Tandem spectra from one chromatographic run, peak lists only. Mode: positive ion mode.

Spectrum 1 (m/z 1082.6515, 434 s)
   Ion m/z  abundance
  483.3273        293
  482.3228        999
  465.3130         59
  464.3148        162
  421.2676         69
  342.3010         66
  341.3026        275

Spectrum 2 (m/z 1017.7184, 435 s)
   Ion m/z  abundance
 1017.7035         93
  627.4722         39
  526.3745         34
  525.3735        229
  524.3703        808
  524.2974         51
  522.3577         33
  506.3451         32
  497.3424        215
  496.3379        730
  496.1840         33
  495.3617        227
  494.3584        999
  480.3326         34
  342.3201         32
  185.0728         85
  184.0739        778
  120.0681         30
  104.1051         90

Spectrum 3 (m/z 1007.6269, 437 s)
   Ion m/z  abundance
 1005.7056         40
 1003.7106         39
  527.3198         63
  526.3929         60
  526.3211         95
  525.3715        110
  524.3665        617
  522.3477         46
  484.3371         79
  483.3597        114
  483.3266        230
  482.3229        999
  481.3520        132
  480.3442        412
  465.3133         98
  464.3139        217
  438.3149         50
  421.2632         37
  343.3133         44
  342.3133         74
  341.3023        424
  216.0607         45
  185.0765         56
  184.0726        554
  106.0404         35

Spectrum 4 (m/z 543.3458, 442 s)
   Ion m/z  abundance
  506.3598         35
  488.2841         75
  487.2804        999
  341.3025         73
  146.9809         50
  104.1068        473

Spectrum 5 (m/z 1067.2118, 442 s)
   Ion m/z  abundance
  548.3593         55
  547.3605        276
  546.3537        999
  538.3912         41
  526.3821         48
  525.3695        119
  524.3677        310
  104.1061        296

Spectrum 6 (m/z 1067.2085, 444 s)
   Ion m/z  abundance
  601.3629         49
  548.3536         47
  547.3574        224
  546.3553        999
  546.3021        169
  546.2337         62
  526.4044         50
  525.3760        260
  524.3693        685
  468.3619         99
  468.3315         68
  467.3351         67
  466.3319        419
  216.0533         49
  198.0489         46
  104.1038        129

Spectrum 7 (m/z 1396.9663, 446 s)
   Ion m/z  abundance
 1396.9773         47
  933.6655        130
  932.6584        437
  931.6523        754
  524.3679         49
  467.3375        194
  466.3286        999

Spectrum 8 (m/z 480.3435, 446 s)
   Ion m/z  abundance
  480.3448        162
  341.2991         45
  337.2838         40
  240.0978        144
  185.0795         48
  184.0730        999
  181.0255        344
  166.0571         63
  125.0005        354
  104.1083        403
   86.0931        138

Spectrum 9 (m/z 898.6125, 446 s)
   Ion m/z  abundance
  548.3594         61
  547.3514        278
  546.3501        999
  524.3691         47
  488.2862         88
  487.2778        192
  466.3361         30
  184.0739         39
  104.1069        392

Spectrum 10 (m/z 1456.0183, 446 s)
   Ion m/z  abundance
  991.6277         42
  990.6952         67
  989.6951        166
  931.6566         62
  526.3793         54
  525.3760        404
  524.3717        999
  466.3215         49

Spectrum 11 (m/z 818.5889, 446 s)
   Ion m/z  abundance
  519.3190         62
  518.3245        147
  487.2739         32
  468.3399         55
  467.3273        188
  467.2403         36
  466.3278        999
  459.2561         34
  448.3146        223
  423.2825         40
  392.2960         56
  349.2839         38
  342.1774         37
  313.3316         49
  312.3234        231
  295.3131         67
  294.3128        331
  198.0476         33
  184.0786         85
  104.1051         48

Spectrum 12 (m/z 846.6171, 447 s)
   Ion m/z  abundance
  548.3654         81
  547.3568        253
  546.3524        999
  546.2494         31
  545.3327         53
  502.3228         37
  489.2932         43
  488.2817        127
  487.2786        227
  104.1051        188

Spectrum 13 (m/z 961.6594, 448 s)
   Ion m/z  abundance
  870.2090         48
  623.3163         59
  622.3704         46
  608.3142         46
  550.3934         77
  547.3519         69
  546.3416        190
  527.3932         54
  527.2590         47
  526.3822         81
  525.3761        215
  524.3741        345
  498.3449         84
  497.3468        202
  496.3387        999
  480.3753         83
  480.3397         54
  184.0736        144
  136.0776         54
  104.1076        107

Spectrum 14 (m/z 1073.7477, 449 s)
   Ion m/z  abundance
 1073.7533        344
 1069.7166         32
  653.4837         57
  627.4618         34
  573.3903         32
  572.3725         77
  572.3235         54
  552.3902         75
  551.3909        403
  550.3873        999
  550.2740         36
  546.3575         79
  526.3715         49
  525.3763        337
  524.3665        596
  522.3470         32
  518.3242         37
  506.3661         60
  184.0727        118
  105.1068         36
  104.1071        121

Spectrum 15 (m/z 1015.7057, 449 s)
   Ion m/z  abundance
  572.3715         42
  552.3948         72
  551.3918        192
  550.3865        999
  496.3346         37
  184.0739        135
  104.1065         89

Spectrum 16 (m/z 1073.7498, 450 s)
   Ion m/z  abundance
 1073.7448        380
 1071.7770         52
  572.3745         75
  552.3799         32
  551.3906        368
  550.3874        999
  550.2349         37
  550.0348         33
  547.3616         32
  546.3641         62
  532.3992         32
  526.3734         44
  525.3770        367
  524.3708        832
  522.3501         86
  184.0730        147
  104.1058        205

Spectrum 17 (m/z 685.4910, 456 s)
   Ion m/z  abundance
  411.2826         49
  391.1737         73
  387.1859        291
  386.1942        160
  385.1903        430
  383.1844        270
  358.2365         84
  357.7365         70
  357.2316        170
  357.1681         48
  356.2382         51
  355.1983         57
  354.2570        387
  353.2629        691
  353.2178         84
  352.2541        999
  351.2520        512
  351.0120         45
  330.2722         56
  329.2699        156
  329.1288         65
  327.1679         51
  312.2597         45
  311.2584        264
  255.2324         52
  245.0246         74
  239.2293         49
  238.2229         99
  237.2190        668
  220.1857         74
  219.2083        297
  212.0286         54
  153.1308         70
  137.1344         79
  123.0927         43
  122.1045         48

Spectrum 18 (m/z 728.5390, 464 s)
   Ion m/z  abundance
  378.2717        123
  377.2681        999
  374.7625         48
  374.2608        101
  263.2384         40

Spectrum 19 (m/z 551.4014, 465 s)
   Ion m/z  abundance
  375.2528         77
  374.7893         51
  374.7538         53
  374.2655        269
  369.3388         75
  367.3153        100
  355.2138         63
  338.2040         59
  337.2097        204
  320.2002         55
  319.2015         72
  298.2544         56
  286.9709         52
  269.1540         52
  263.2459        106
  258.1077        119
  248.1267         56
  243.1445         55
  223.0582         83
  211.0623         50
  202.1689         63
  197.1235        132
  184.0747        999
  180.1479         51
  175.1440         56
  161.1336         91
  157.1435         74
  156.1390         80
  149.0105        101
  135.1181         92
  131.0013        162
  121.1050         57
  119.0892         71
  112.0294         65
  104.1030        120
   95.0858        150

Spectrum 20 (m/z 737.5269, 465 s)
   Ion m/z  abundance
  735.5655         38
  417.2050         48
  413.2015        149
  411.2101        234
  410.2179         49
  409.2088        232
  407.2051         36
  401.2795         38
  386.7617        127
  386.2583        323
  385.2317         34
  384.7486         82
  384.2518        207
  383.7515        256
  383.2475        444
  382.2484         67
  381.7520         50
  381.2850         73
  380.2763        305
  379.2741        709
  378.2711        999
  377.2657        621
  374.7621         60
  374.2624        101
  338.2845         49
  337.2753        230
  335.1621         77
  306.2810         44
  287.0981         44
  264.2414         91
  263.2397        537
  245.2273        188
  231.0153         42
  229.0353         55
  189.1628         47
  184.0739        150

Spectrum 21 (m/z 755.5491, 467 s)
   Ion m/z  abundance
  403.2753         35
  402.2730        255
  401.2690        999
  378.2711         40
  377.2688        141

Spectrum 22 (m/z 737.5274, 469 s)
   Ion m/z  abundance
  417.2041         38
  415.2032         48
  414.2054         57
  413.2028        221
  412.2090        184
  411.2050        596
  410.2109         41
  409.2058        247
  408.2097         43
  384.2409         43
  383.7517         97
  383.2451        122
  381.7494         38
  381.2857         36
  380.2781        289
  379.2740        999
  378.2710        863
  377.2666        579
  355.2852         87
  337.2740        290
  335.1689         77
  315.0887         36
  313.1005        116
  304.2616         37
  264.2412        173
  263.2375        829
  262.2304         55
  246.2314         94
  245.2267        306
  184.0731         68
  165.1628         34
  163.1479         36
  149.1346         32
  147.1133         58
  135.1111         32
  123.1181         42

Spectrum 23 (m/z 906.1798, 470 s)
   Ion m/z  abundance
  552.9070         38
  552.4042        167
  551.9019        399
  551.4017        462
  375.2638         91
  374.7625        397
  374.2609        999

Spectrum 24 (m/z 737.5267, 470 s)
   Ion m/z  abundance
  417.2051         30
  415.2065         42
  414.2081         68
  413.2010        179
  412.2066        157
  412.1675         33
  411.2053        515
  410.2072         42
  409.2063        222
  408.2023         81
  384.7412         37
  384.2538         74
  383.2446        124
  382.2481         38
  380.2775        219
  379.2730        719
  378.2697        999
  377.2683        567
  355.2878         71
  339.1936         40
  337.2733        202
  335.1662         76
  313.0962         64
  304.2620         34
  264.2431        114
  263.2382        638
  257.0342         44
  246.2303         58
  245.2276        244
  233.0171         44
  184.0743        103
  163.1494         36
  149.1320         46
  137.1308         41
  123.1180         42
  109.1011         46

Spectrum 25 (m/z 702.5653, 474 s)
   Ion m/z  abundance
  378.2718        159
  377.2642        484
  351.2477         41
  350.2959         35
  349.2925        198
  348.2858        999
  347.2589        154
  184.0756         42

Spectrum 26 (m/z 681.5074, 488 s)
   Ion m/z  abundance
  354.2642        165
  353.2657        624
  352.2301        161
  351.2302        999
  351.1764         35
  349.2749         32

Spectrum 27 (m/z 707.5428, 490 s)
   Ion m/z  abundance
  379.2799        136
  378.2687        239
  377.2656        999
  354.2704         75
  353.2668        301

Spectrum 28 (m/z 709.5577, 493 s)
   Ion m/z  abundance
  381.2937         45
  380.2874        171
  379.2818        788
  354.2690        230
  353.2659        999

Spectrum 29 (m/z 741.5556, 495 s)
   Ion m/z  abundance
  415.2179         51
  413.2177         99
  386.7618         62
  386.2574        116
  385.7637         93
  385.2596        316
  384.2559         44
  382.2901        308
  381.2862        772
  380.2841        999
  379.2800        674
  339.2878         44
  265.2505        111
  253.1352         36
  184.0716         83

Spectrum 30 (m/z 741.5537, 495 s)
   Ion m/z  abundance
  439.3366         33
  416.2124         36
  415.2144         49
  413.2164        158
  411.2162         59
  387.2617         62
  386.7535         77
  386.2553        130
  385.7654        168
  385.2633        257
  384.1913         59
  383.2942         53
  382.2856        252
  381.2879        925
  380.2851        999
  380.2146         62
  379.2801        716
  379.2265         35
  357.2969         49
  339.2837         53
  305.2656         40
  304.2596         30
  265.2538        129
  253.1368         56
  184.0725        200

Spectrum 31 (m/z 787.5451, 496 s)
   Ion m/z  abundance
  434.2735        114
  433.2675        397
  432.2569        240
  431.2542        999
  430.3037         32
  429.2935         44
  416.3121         38
  191.0043         68
  185.0757         30
  184.0740        417
  166.0875         80

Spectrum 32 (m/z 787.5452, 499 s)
   Ion m/z  abundance
  434.2703         76
  433.2683        550
  432.2554        204
  431.2538        999
  430.3030         42
  429.2982        162
  379.2788         39
  185.0776         40
  184.0739        370

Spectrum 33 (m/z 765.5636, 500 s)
   Ion m/z  abundance
  411.2865         53
  409.2753        121
  299.2945         36
  297.2718         66
  221.2263         36
  187.0342        177
  184.0731        227
  170.0306         44
  169.0255        999
  112.9994        175
   97.1006         30

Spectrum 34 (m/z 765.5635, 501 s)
   Ion m/z  abundance
  411.2898         46
  410.2769         40
  409.2686        165
  405.2912         34
  299.2961         32
  221.2244         36
  187.0352        132
  184.0730        289
  170.0295         64
  169.0261        999
  112.9995        444
   97.1004         36

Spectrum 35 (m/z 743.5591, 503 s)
   Ion m/z  abundance
  743.5660        357
  741.5958         37
  741.5419         67
  431.2508         42
  415.2103         32
  414.2160         35
  413.2198        105
  413.1711         30
  345.1192         30
  339.2873         53
  337.2715         39
  279.2714         43
  265.2538         81
  265.2281         41
  259.0498         43
  259.0215         40
  185.0791         43
  184.0732        999
  165.1725         43

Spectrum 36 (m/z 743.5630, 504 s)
   Ion m/z  abundance
  743.5564        259
  741.5425        118
  740.5613         33
  467.4248         36
  339.2932         46
  337.2793         31
  337.1551         34
  275.2014         33
  184.0724        999
  166.9991         33
  164.1348         45
  124.9995         71
  122.0533         33

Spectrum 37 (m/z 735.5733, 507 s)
   Ion m/z  abundance
  380.2838        219
  379.2808        887
  378.2693         72
  377.2673        305
  185.0735         31
  184.0734        999

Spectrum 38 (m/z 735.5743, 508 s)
   Ion m/z  abundance
  380.2833        107
  379.2832        591
  378.2698         78
  377.2660        228
  185.0757         47
  184.0717        999
  184.0404         45

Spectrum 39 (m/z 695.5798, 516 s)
   Ion m/z  abundance
  381.2824         43
  380.2861        254
  379.2815        999
  378.2676         43
  377.2640        281
  341.2930         34
  340.2886        282
  339.2858        939
  338.2693         51
  337.2734        156

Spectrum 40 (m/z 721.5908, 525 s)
   Ion m/z  abundance
  484.0320         64
  379.2839        103
  378.2670         57
  377.2653         57
  366.3050        189
  365.2970        369
  365.1044         59
  363.2962         54
  363.2010         61
  313.2529         56
  284.7629         58
  283.1038         67
  185.8867         52
  184.0731        999

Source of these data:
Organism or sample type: Mus musculus
Instrument: maXis
Study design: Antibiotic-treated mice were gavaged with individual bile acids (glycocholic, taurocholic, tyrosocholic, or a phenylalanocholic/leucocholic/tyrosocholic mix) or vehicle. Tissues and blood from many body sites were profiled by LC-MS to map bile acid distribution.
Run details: background: antibiotic treated (ampicillin, vancomycin, neomycin, metronidazole); health: healthy; method: C18 reverse phase, ESI positive, maXis Impact HD; treatment: vehicle gavage; extract: methanol-water (7:3); material: stomach
Project: Antibiotic Mice All Tissue
MassIVE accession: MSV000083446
